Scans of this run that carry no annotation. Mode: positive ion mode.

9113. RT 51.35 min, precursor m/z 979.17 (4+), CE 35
942.2167 [8]  949.8804 [10]  954.1992 [34]  963.0058 [18]  1213.9680 [11]  1234.4612 [9]  1243.4889 [18]  1255.6366 [21]  1256.4030 [17]  1266.7383 [9]  1271.9082 [100]  1925.2562 [7]  1954.2645 [9]  1986.9994 [7]

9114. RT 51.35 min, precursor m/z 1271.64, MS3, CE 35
1051.4473 [3]  1149.7292 [4]  1171.3278 [14]  1180.6991 [10]  1188.0579 [9]  1191.9067 [4]  1204.3428 [4]  1209.7365 [10]  1220.1514 [4]  1235.6182 [6]  1240.4243 [7]  1241.1866 [11]  1244.4694 [17]  1250.3921 [100]

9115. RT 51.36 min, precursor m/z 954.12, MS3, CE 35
534.6707 [3]  881.2533 [3]  912.3784 [9]  917.2448 [7]  925.2786 [15]  926.6453 [31]  929.1087 [12]  935.7817 [13]  936.4612 [9]  938.1629 [100]  942.6124 [34]  943.4075 [19]

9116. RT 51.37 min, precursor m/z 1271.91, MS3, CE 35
1069.8638 [7]  1159.8118 [10]  1170.8060 [10]  1180.3765 [11]  1188.1647 [17]  1188.8730 [15]  1203.6680 [10]  1209.5347 [68]  1210.3558 [8]  1240.7515 [11]  1244.7496 [9]  1246.0942 [7]  1250.0596 [90]  1250.7838 [100]

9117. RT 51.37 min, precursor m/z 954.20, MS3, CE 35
441.1353 [13]  888.6501 [33]  903.1606 [26]  907.7910 [16]  908.7839 [23]  917.2881 [68]  925.5766 [25]  926.4047 [27]  928.9622 [34]  931.6599 [23]  936.6953 [29]  938.4575 [100]  940.4239 [25]  942.7487 [46]

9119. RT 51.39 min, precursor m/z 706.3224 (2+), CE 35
483.4022 [44]  550.1571 [23]  552.9322 [34]  557.2579 [29]  565.8574 [38]  643.6110 [85]  662.5308 [27]  673.3309 [68]  674.6595 [38]  687.4824 [84]  841.2299 [100]  842.3974 [37]  967.0432 [54]  976.5803 [72]

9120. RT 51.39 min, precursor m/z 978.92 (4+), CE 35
942.0192 [10]  953.9752 [31]  955.8065 [16]  962.8572 [21]  1213.9993 [23]  1222.5208 [10]  1242.7692 [11]  1243.6643 [20]  1255.7664 [34]  1265.7819 [12]  1271.2637 [24]  1271.8855 [100]  1969.3635 [20]  1999.7864 [17]

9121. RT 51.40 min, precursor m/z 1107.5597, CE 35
678.7389 [32]  847.4806 [48]  864.6760 [61]  883.6143 [41]  1050.2236 [91]  1080.5579 [21]  1086.0581 [100]  1089.1526 [47]

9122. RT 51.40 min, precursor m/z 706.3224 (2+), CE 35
583.5124 [63]  586.6457 [28]  655.1662 [68]  656.4500 [36]  658.5090 [38]  687.6142 [33]  689.4059 [39]  756.5528 [60]  810.6151 [55]  841.8000 [100]  854.5417 [70]  1025.1694 [42]  1083.6915 [46]  1108.4854 [51]

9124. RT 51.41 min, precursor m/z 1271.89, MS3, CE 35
1159.1469 [14]  1180.4893 [6]  1181.1434 [15]  1188.4100 [9]  1209.6069 [14]  1210.4902 [8]  1225.0509 [10]  1228.8893 [5]  1230.7451 [5]  1235.0895 [6]  1244.1946 [19]  1246.7290 [7]  1250.2850 [100]  1250.9191 [10]

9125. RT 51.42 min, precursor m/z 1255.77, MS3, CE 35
1064.5139 [7]  1134.2209 [6]  1143.7612 [13]  1149.2146 [12]  1164.0828 [8]  1184.5554 [14]  1189.7209 [8]  1209.6006 [10]  1218.0596 [6]  1225.4774 [18]  1228.2639 [10]  1233.8672 [46]  1234.4945 [100]  1241.0093 [10]

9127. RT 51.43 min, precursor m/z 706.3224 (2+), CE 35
371.3258 [35]  517.2537 [46]  543.2695 [48]  582.9127 [52]  631.9938 [58]  645.3192 [35]  670.3214 [39]  688.5834 [76]  697.1235 [74]  820.9890 [100]  840.9125 [56]  848.5751 [43]  1248.3102 [44]  1264.4559 [40]

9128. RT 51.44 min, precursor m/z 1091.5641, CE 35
498.4817 [29]  664.4235 [44]  711.5247 [23]  719.1777 [53]  929.6052 [94]  991.7092 [72]  1031.7417 [100]  1072.7693 [52]

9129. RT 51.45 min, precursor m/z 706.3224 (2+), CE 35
506.3281 [44]  517.0356 [34]  561.1378 [58]  590.8585 [65]  657.5092 [100]  669.3640 [42]  675.2548 [47]  688.3458 [61]  689.1082 [66]  949.7139 [35]  968.9864 [64]  978.6030 [64]  1064.3616 [53]  1168.8043 [53]

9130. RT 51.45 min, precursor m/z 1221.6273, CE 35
529.2482 [7]  548.6494 [19]  634.1932 [6]  749.1885 [15]  757.9707 [9]  778.1708 [6]  877.9788 [25]  879.3231 [5]  890.3380 [11]  916.7026 [9]  978.3136 [22]  990.0027 [21]  1090.1641 [100]  1136.5596 [29]

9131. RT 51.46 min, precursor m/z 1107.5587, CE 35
310.9436 [6]  597.6340 [47]  769.4678 [8]  829.0712 [26]  857.2476 [5]  1022.4385 [100]  1037.4852 [21]

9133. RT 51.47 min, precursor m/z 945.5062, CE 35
421.4243 [46]  423.4993 [15]  439.2811 [58]  457.3077 [38]  535.4392 [13]  571.0058 [22]  579.4499 [13]  588.9219 [18]  597.3386 [60]  615.3052 [100]  729.2631 [24]  747.0923 [13]  890.8931 [12]  924.1723 [14]

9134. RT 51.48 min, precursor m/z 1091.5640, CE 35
866.3951 [100]

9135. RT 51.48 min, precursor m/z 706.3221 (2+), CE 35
440.1350 [35]  458.1035 [67]  559.1379 [33]  587.4992 [32]  596.5976 [43]  647.1924 [35]  670.0469 [32]  674.4894 [36]  688.2477 [93]  688.8493 [39]  812.9722 [45]  1033.2891 [63]  1094.0319 [55]  1123.1884 [100]

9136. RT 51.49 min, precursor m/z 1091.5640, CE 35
543.0485 [18]  565.0811 [13]  735.9318 [11]  893.6534 [11]  909.7059 [17]  984.9019 [19]  1017.6368 [14]  1029.5093 [90]  1030.3547 [34]  1036.7971 [100]  1039.6036 [22]

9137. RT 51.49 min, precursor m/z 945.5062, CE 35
421.3331 [61]  422.4536 [31]  439.1631 [65]  440.1592 [93]  553.2087 [24]  580.5490 [40]  597.1827 [44]  598.3862 [32]  615.6336 [57]  616.4195 [100]  632.3908 [39]  693.0676 [25]  711.5743 [25]  730.5414 [30]

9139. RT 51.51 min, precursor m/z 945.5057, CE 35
365.2217 [9]  403.2187 [13]  421.4070 [79]  423.3799 [19]  439.2693 [100]  457.3136 [40]  553.0416 [13]  571.3210 [9]  579.3073 [36]  589.1967 [21]  597.3431 [86]  615.3262 [99]  632.7786 [10]  765.1066 [15]

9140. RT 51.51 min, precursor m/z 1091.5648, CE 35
494.4598 [12]  659.7570 [7]  677.5883 [11]  713.6971 [12]  769.4182 [15]  869.5385 [37]  906.4178 [19]  933.5555 [100]  946.3159 [16]  950.8646 [23]  1003.7747 [29]  1072.9980 [11]

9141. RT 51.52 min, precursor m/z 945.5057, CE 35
421.4053 [48]  422.3834 [93]  439.2439 [41]  457.2381 [34]  502.2453 [30]  571.2000 [48]  597.3345 [32]  598.2869 [82]  615.4379 [50]  616.3172 [100]  783.8795 [32]  802.6159 [36]  907.2673 [41]  928.4531 [32]

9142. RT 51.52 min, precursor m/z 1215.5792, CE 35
563.9427 [43]  593.2144 [56]  721.2157 [28]  913.3608 [23]  914.7400 [82]  1037.1376 [100]  1075.8264 [49]  1132.6382 [99]  1156.9790 [77]

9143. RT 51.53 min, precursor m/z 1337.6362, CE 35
411.0323 [37]  436.3369 [13]  571.4199 [14]  600.2639 [48]  846.4204 [47]  970.2900 [100]  1121.8186 [27]  1174.2549 [46]

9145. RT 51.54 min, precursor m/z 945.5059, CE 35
421.3171 [41]  423.3849 [14]  424.3068 [11]  439.3873 [100]  457.1378 [29]  535.4006 [11]  553.2802 [16]  570.9785 [13]  579.4651 [15]  597.3541 [86]  599.5333 [12]  615.1928 [96]  765.0145 [11]  798.2215 [14]

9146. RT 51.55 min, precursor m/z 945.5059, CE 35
382.3132 [29]  421.3442 [53]  422.4688 [34]  439.3347 [70]  440.4991 [100]  457.5226 [42]  458.4379 [24]  554.4092 [25]  572.7193 [21]  597.4764 [37]  598.2670 [64]  615.4556 [55]  616.2346 [56]  765.3918 [20]

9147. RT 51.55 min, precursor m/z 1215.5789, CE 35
545.7209 [6]  573.5349 [4]  632.4293 [4]  809.5291 [5]  889.6697 [12]  926.0092 [100]  926.7581 [58]  953.2410 [5]  1061.4441 [4]  1076.8704 [17]  1134.3119 [16]  1157.8082 [15]  1170.2339 [6]  1197.7356 [15]

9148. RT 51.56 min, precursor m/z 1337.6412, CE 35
674.4220 [3]  846.7277 [8]  939.2422 [5]  1095.8318 [18]  1168.6129 [19]  1307.8174 [100]  1319.9877 [27]  1321.5487 [18]

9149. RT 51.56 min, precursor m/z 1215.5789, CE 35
449.1659 [21]  638.4091 [25]  667.2185 [13]  731.7201 [12]  851.6505 [36]  908.6138 [22]  926.8574 [100]  1043.2407 [37]  1049.8262 [35]  1061.8920 [20]  1177.6895 [7]

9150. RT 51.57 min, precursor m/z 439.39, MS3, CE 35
173.9724 [17]  193.1691 [8]  199.3462 [17]  245.2082 [15]  255.0915 [7]  257.6066 [14]  274.9826 [17]  313.0241 [11]  391.2542 [9]  403.4747 [7]  409.3375 [36]  411.1538 [63]  421.4023 [100]

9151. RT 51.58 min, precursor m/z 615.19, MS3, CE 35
263.4779 [38]  315.3844 [38]  351.3450 [25]  363.3240 [13]  381.5556 [13]  403.6599 [62]  419.0890 [16]  479.3443 [19]  515.1650 [75]  539.3632 [98]  579.5897 [47]  597.2866 [100]

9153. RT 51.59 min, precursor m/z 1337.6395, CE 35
649.0300 [8]  941.7754 [11]  943.5547 [41]  1062.3765 [28]  1111.4526 [25]  1113.3662 [21]  1143.4602 [33]  1237.4132 [100]  1256.8595 [89]

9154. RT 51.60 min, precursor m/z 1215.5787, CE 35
383.1778 [6]  490.2534 [7]  585.3545 [2]  843.7545 [9]  904.6105 [12]  917.8867 [10]  925.9469 [100]  926.6150 [17]  927.2253 [19]  999.9064 [17]  1053.8279 [3]  1157.8455 [6]  1170.3416 [3]  1187.2479 [13]

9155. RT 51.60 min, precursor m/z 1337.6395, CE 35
787.9746 [37]  1129.0740 [30]  1153.3365 [18]  1184.8312 [41]  1317.8011 [100]

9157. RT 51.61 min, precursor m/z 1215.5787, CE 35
635.5140 [38]  883.2113 [27]  919.4546 [43]  926.7904 [16]  937.1163 [24]  954.1909 [35]  992.4811 [45]  1075.5559 [22]  1087.5083 [17]  1104.9391 [33]  1107.4766 [22]  1172.9398 [19]  1184.7654 [100]  1198.4351 [78]

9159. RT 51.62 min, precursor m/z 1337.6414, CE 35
694.5406 [12]  966.0472 [8]  988.1289 [9]  1206.3812 [20]  1254.7158 [48]  1316.7690 [100]

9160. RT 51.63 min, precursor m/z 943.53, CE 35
455.1817 [12]  478.1396 [48]  526.9097 [24]  556.5154 [22]  599.3120 [35]  612.2531 [9]  698.4674 [100]  707.5386 [23]  753.3325 [16]  853.2897 [18]  869.6425 [17]  906.9604 [34]  924.3779 [26]

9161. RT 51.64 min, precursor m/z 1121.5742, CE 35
454.2693 [35]  666.0930 [25]  675.0648 [27]  678.1667 [33]  766.7785 [22]  790.1594 [44]  878.0966 [23]  953.5360 [19]  988.6931 [20]  989.7874 [100]  1079.1854 [24]  1079.8977 [28]  1082.0051 [35]  1088.7911 [53]

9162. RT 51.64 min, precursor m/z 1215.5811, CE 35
532.5549 [6]  664.6512 [8]  848.9518 [10]  926.3488 [40]  1021.4263 [18]  1082.8081 [13]  1109.5591 [27]  1144.7793 [100]  1198.2141 [12]

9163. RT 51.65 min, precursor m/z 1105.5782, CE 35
843.6578 [23]  858.6909 [98]  1045.1499 [20]  1050.3560 [44]  1053.8397 [100]

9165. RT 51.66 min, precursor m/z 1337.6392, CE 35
695.4011 [58]  865.4208 [37]  891.0564 [71]  1305.8276 [100]  1320.2190 [86]

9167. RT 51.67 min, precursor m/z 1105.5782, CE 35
478.1218 [47]  657.6376 [100]  775.5535 [13]  789.6103 [30]  830.3990 [32]  978.7474 [43]  1053.3677 [60]

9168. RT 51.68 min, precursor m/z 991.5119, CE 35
473.5284 [29]  595.2974 [58]  613.2995 [55]  631.3317 [30]  658.1103 [30]  743.5466 [24]  814.7904 [18]  829.3944 [23]  929.4755 [19]  934.3693 [36]  937.0575 [26]  946.9048 [100]  957.8220 [32]  975.9592 [28]

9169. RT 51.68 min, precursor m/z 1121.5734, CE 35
589.4180 [15]  666.1903 [29]  803.1388 [17]  890.1982 [40]  895.0605 [57]  895.7765 [62]  907.5862 [19]  912.3513 [18]  990.1677 [100]  997.6716 [58]  1031.0000 [18]  1060.6517 [18]  1089.7950 [65]  1102.7571 [40]

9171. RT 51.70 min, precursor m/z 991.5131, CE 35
407.2262 [24]  473.3756 [100]  567.6243 [18]  613.3636 [69]  631.1904 [18]  649.0453 [17]  681.4940 [53]  800.1544 [17]  860.4594 [20]  862.5713 [27]  919.4425 [18]  922.4749 [47]  947.5518 [20]  949.6155 [24]

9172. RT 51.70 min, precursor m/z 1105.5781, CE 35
413.7624 [36]  440.3463 [100]  509.9875 [38]  800.6819 [44]  806.2019 [18]  861.5601 [60]  940.0437 [84]  958.0984 [35]  973.5896 [15]

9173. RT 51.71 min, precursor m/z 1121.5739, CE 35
778.1146 [27]  861.6395 [20]  878.1019 [30]  890.0029 [63]  890.8818 [30]  895.5178 [100]  896.7581 [32]  989.9807 [83]  990.9728 [30]  1013.3267 [23]  1034.4794 [43]  1052.7559 [33]  1068.9331 [21]  1079.6102 [45]

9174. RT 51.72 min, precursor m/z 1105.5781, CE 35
386.9105 [36]  742.6680 [28]  825.3883 [16]  840.5278 [58]  929.1807 [49]  945.5446 [21]  1002.7751 [29]  1074.4264 [100]  1088.6039 [71]

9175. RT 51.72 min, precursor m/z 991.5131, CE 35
360.2007 [58]  437.5070 [94]  474.5635 [62]  612.9998 [56]  631.1406 [88]  648.5799 [37]  650.3624 [48]  666.8761 [50]  811.2881 [38]  924.0361 [51]  950.6899 [85]  971.7996 [78]  974.4778 [86]  976.2034 [100]

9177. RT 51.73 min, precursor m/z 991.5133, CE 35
437.4236 [99]  454.7977 [43]  455.7684 [45]  473.2280 [94]  559.2838 [73]  565.3789 [43]  595.5782 [22]  613.3938 [48]  736.5139 [63]  829.4414 [55]  856.2528 [21]  870.9895 [55]  965.4849 [100]  977.7466 [39]

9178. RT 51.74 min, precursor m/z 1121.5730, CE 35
327.9691 [18]  754.0834 [21]  778.2039 [37]  812.5417 [15]  818.5203 [17]  878.3364 [25]  889.9414 [44]  895.7180 [83]  966.0297 [25]  967.3156 [35]  990.0144 [100]  990.9822 [57]  1046.6013 [57]  1059.0144 [31]

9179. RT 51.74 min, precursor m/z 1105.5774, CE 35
883.3473 [30]  1087.5042 [92]  1088.3362 [100]  1089.5759 [85]

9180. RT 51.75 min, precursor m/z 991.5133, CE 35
455.2933 [100]  473.3240 [35]  596.0939 [27]  613.1382 [78]  631.2428 [42]  632.4538 [24]  649.1004 [59]  829.2993 [39]  830.1414 [43]  876.5732 [39]  947.4366 [86]  956.7947 [27]  974.1832 [90]  974.8608 [40]

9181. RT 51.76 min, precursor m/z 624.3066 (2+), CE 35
260.3335 [18]  372.9924 [11]  444.2261 [100]  456.3420 [12]  461.4678 [9]  462.3768 [25]  469.7429 [12]  551.0870 [16]  585.6003 [25]  591.6107 [12]  592.8828 [12]  677.1459 [18]  811.1401 [11]  958.9310 [20]

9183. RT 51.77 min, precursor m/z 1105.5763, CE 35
739.0228 [100]  931.6991 [7]  1053.0376 [12]

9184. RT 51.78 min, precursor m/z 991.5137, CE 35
361.2338 [28]  437.5055 [36]  455.3660 [36]  613.1630 [38]  631.4021 [100]  649.1635 [47]  734.8439 [23]  829.2939 [60]  830.0521 [48]  969.9645 [50]  974.1423 [66]  974.7773 [35]  975.6929 [39]  976.7588 [28]

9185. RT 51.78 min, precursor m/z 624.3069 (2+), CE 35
435.1731 [7]  444.3220 [100]  453.0113 [7]  462.3848 [29]  542.9495 [12]  551.0707 [16]  557.4067 [10]  591.0756 [9]  606.2969 [19]  614.8515 [8]  753.1415 [20]  759.6025 [7]  921.2459 [7]  966.7005 [8]

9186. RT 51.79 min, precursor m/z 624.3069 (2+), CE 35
380.2247 [30]  412.0077 [14]  444.2606 [100]  453.1229 [12]  460.8214 [37]  462.3482 [62]  469.9894 [42]  543.0410 [88]  551.1717 [60]  598.6868 [22]  601.1861 [18]  813.1958 [14]  938.9956 [13]  959.1558 [12]

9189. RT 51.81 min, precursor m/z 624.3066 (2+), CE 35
166.5981 [7]  444.3960 [100]  462.5466 [13]  534.0310 [10]  552.1400 [7]  580.6191 [8]  583.0865 [11]  599.0373 [9]  600.6463 [10]  606.3989 [17]  738.7408 [12]  764.9149 [9]  770.5023 [13]  939.5814 [10]

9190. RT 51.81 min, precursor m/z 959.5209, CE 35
405.0607 [100]  475.2238 [37]  581.1139 [42]  617.4149 [10]  659.2056 [81]  755.2393 [43]  760.8179 [28]  783.5456 [19]  788.7012 [56]  921.1226 [45]  923.3703 [19]  941.2469 [29]  942.6208 [57]

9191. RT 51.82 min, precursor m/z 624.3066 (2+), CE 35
444.2943 [100]  445.5594 [9]  461.5681 [18]  462.3754 [53]  470.1475 [65]  543.1038 [55]  550.9896 [37]  567.3431 [10]  600.8625 [17]  606.3152 [13]  738.7667 [24]  813.2814 [13]  938.9539 [29]  959.1057 [13]

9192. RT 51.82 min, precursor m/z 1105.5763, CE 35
539.4859 [55]  836.5782 [4]  932.4536 [23]  948.2487 [18]  958.6060 [8]  960.7916 [10]  1027.6846 [15]  1047.3154 [18]  1063.6881 [23]  1089.4644 [100]  1090.0990 [9]

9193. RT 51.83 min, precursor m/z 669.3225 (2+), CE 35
245.1139 [57]  487.9600 [54]  511.4564 [71]  512.1000 [67]  557.0861 [86]  596.2477 [75]  614.6987 [76]  632.9757 [52]  637.2591 [71]  651.3400 [100]  749.9898 [88]  810.9979 [56]  833.6956 [58]  865.2465 [63]

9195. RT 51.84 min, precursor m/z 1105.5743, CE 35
355.7040 [10]  523.5239 [15]  554.2162 [12]  899.0912 [18]  937.2283 [13]  958.4927 [35]  976.3733 [36]  1063.8070 [39]  1068.6831 [58]  1069.5637 [25]  1075.0494 [10]  1081.5057 [61]  1089.3447 [100]  1092.5911 [95]

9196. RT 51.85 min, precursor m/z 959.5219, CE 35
405.6512 [47]  439.2573 [45]  538.5973 [40]  540.2540 [38]  598.2234 [34]  599.2620 [25]  617.0128 [22]  753.4802 [62]  755.3060 [45]  783.9792 [31]  813.2763 [100]  837.3925 [89]  872.9651 [19]  915.4156 [42]

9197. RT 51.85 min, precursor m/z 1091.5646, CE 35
301.3591 [31]  589.5162 [25]  731.0770 [9]  865.5411 [9]  893.4545 [20]  1028.1621 [100]  1053.4385 [7]  1055.0004 [9]  1065.2012 [37]  1076.1379 [84]  1080.7985 [74]

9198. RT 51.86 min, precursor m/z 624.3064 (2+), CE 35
444.3962 [100]  461.1335 [4]  462.3400 [28]  470.1691 [9]  542.4875 [5]  543.2273 [7]  551.0655 [8]  600.4793 [12]  606.1310 [11]  674.4921 [8]  777.2646 [7]  813.3104 [11]  939.2778 [10]  958.9922 [8]

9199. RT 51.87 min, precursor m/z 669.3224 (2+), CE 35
357.1447 [18]  385.3007 [17]  464.8013 [17]  522.8192 [18]  571.1497 [26]  571.8495 [20]  580.0437 [21]  625.8222 [38]  632.5234 [13]  637.1354 [17]  637.8152 [15]  651.2867 [100]  654.0396 [41]  734.2099 [19]

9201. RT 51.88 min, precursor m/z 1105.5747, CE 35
379.2822 [7]  684.5331 [16]  736.7393 [7]  873.7406 [37]  927.3873 [11]  930.3079 [13]  958.4269 [69]  963.3820 [5]  976.3818 [6]  1055.5005 [30]  1071.2710 [4]  1089.4929 [100]

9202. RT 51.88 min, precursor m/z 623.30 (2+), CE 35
389.2422 [31]  428.0083 [36]  439.5992 [23]  484.3059 [40]  541.3012 [71]  548.1403 [69]  549.2261 [26]  563.0818 [59]  580.6426 [22]  593.7320 [41]  604.8818 [38]  605.5366 [49]  681.5195 [67]  749.2397 [100]

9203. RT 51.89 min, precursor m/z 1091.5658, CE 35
599.1621 [75]  870.7532 [24]  1069.5627 [100]

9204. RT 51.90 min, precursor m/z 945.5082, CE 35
421.4753 [27]  439.3150 [64]  457.1447 [33]  552.9492 [25]  555.4503 [33]  585.4828 [47]  589.0854 [40]  597.2626 [61]  614.8409 [100]  711.1959 [34]  747.3508 [20]  756.0047 [25]  799.6776 [43]  878.2401 [39]

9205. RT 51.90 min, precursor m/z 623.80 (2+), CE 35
185.1190 [16]  351.2615 [24]  444.4084 [100]  450.3752 [15]  544.0416 [26]  577.4492 [69]  580.2422 [17]  591.1844 [46]  599.3514 [33]  600.3687 [40]  603.1342 [23]  606.5576 [18]  811.2774 [26]  957.1224 [35]

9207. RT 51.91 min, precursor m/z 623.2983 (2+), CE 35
362.2612 [14]  385.5056 [29]  411.1917 [25]  482.0676 [45]  548.6513 [47]  560.9570 [48]  605.4915 [100]  606.1689 [14]  611.4315 [16]  719.4415 [11]  740.3033 [36]  776.9857 [18]  1027.5664 [14]  1099.8889 [29]

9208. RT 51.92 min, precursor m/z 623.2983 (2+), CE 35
300.2079 [42]  379.0890 [53]  427.4348 [44]  444.6283 [28]  458.1909 [29]  469.0932 [76]  542.5388 [29]  550.4053 [62]  575.4323 [59]  592.5762 [61]  605.5881 [89]  695.2761 [100]  703.4262 [39]  819.5112 [31]

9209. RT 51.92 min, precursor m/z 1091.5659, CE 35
1074.7634 [100]

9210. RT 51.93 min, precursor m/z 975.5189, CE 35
421.2203 [12]  439.4453 [26]  455.4564 [16]  457.4424 [22]  541.4792 [11]  579.1353 [23]  596.5273 [23]  615.2870 [80]  688.4042 [34]  737.4301 [17]  928.7513 [20]  942.9511 [100]  956.7890 [26]  958.9712 [42]

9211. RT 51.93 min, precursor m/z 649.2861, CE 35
599.2155 [6]  616.1871 [9]  617.2839 [14]  630.5207 [19]  631.2480 [100]

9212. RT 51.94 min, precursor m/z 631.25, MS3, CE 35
303.1519 [2]  489.3360 [3]  491.0605 [9]  599.3210 [100]  613.4770 [15]

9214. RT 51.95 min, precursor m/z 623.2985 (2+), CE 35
181.2499 [34]  351.4684 [65]  431.2581 [48]  450.3308 [48]  451.1650 [35]  490.2468 [99]  492.4619 [42]  494.6586 [37]  526.1361 [100]  542.5804 [33]  605.1475 [99]  709.1841 [90]  741.2921 [87]  780.8207 [93]

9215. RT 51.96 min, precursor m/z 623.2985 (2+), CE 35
396.9990 [61]  444.3679 [28]  445.3571 [23]  468.9792 [100]  470.4492 [25]  483.3536 [36]  491.4874 [26]  549.6157 [42]  556.3423 [31]  576.0937 [26]  579.4246 [24]  775.1878 [35]  936.8608 [45]  1065.2874 [22]

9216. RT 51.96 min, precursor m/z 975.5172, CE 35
439.4667 [74]  456.9438 [59]  495.1527 [69]  579.7375 [30]  597.5850 [38]  615.2899 [77]  633.3209 [38]  651.2491 [30]  713.4753 [24]  792.3079 [75]  869.3558 [60]  954.3533 [54]  956.2474 [62]  963.6852 [100]

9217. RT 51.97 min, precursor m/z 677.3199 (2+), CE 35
285.2937 [18]  475.4489 [16]  494.2275 [18]  528.2943 [20]  615.5911 [45]  632.9415 [19]  646.9816 [100]  659.4233 [78]  668.5052 [19]  749.4202 [49]  750.8090 [18]  797.6003 [50]  949.7073 [60]  1205.3832 [19]

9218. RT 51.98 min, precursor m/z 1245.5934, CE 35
775.6699 [48]  833.2258 [23]  868.0272 [35]  901.4878 [42]  1113.3970 [100]  1201.7780 [96]

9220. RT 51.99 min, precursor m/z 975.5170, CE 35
320.9863 [20]  421.4144 [32]  457.4438 [34]  597.3950 [33]  615.3940 [100]  813.2944 [60]  899.0515 [36]  918.9296 [37]  923.2117 [33]  929.0391 [32]  934.8532 [25]  945.3746 [33]  950.0278 [56]  956.3550 [20]

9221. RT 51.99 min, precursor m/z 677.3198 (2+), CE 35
259.9302 [57]  377.3118 [28]  418.3983 [21]  606.3215 [87]  617.4800 [44]  633.4664 [25]  645.6161 [27]  646.5995 [26]  653.7497 [33]  659.0434 [69]  785.1652 [69]  846.5078 [42]  975.0925 [100]  1199.3976 [85]

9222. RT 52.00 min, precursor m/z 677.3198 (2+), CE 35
231.0984 [14]  348.8911 [28]  360.4830 [17]  505.2213 [82]  514.5688 [20]  614.7552 [17]  645.0565 [18]  658.9791 [75]  736.6515 [94]  798.1600 [15]  975.3454 [100]  1194.7040 [88]

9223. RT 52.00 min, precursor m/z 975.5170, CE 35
281.3096 [10]  422.1887 [9]  439.3214 [27]  457.0887 [22]  579.6723 [9]  597.4269 [19]  615.3721 [100]  633.0977 [47]  813.3818 [10]  814.4160 [10]  859.9485 [10]  944.0945 [27]  964.2070 [16]  967.0550 [14]

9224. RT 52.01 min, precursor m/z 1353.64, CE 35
551.3066 [29]  588.2473 [100]  655.5619 [32]  820.3892 [17]  1309.1178 [46]

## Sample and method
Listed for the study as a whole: food metagenome, blank sample
MS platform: LTQ-FT (Thermo Fisher Scientific)
Sample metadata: organism: food metagenome; food: Tofu
Dataset: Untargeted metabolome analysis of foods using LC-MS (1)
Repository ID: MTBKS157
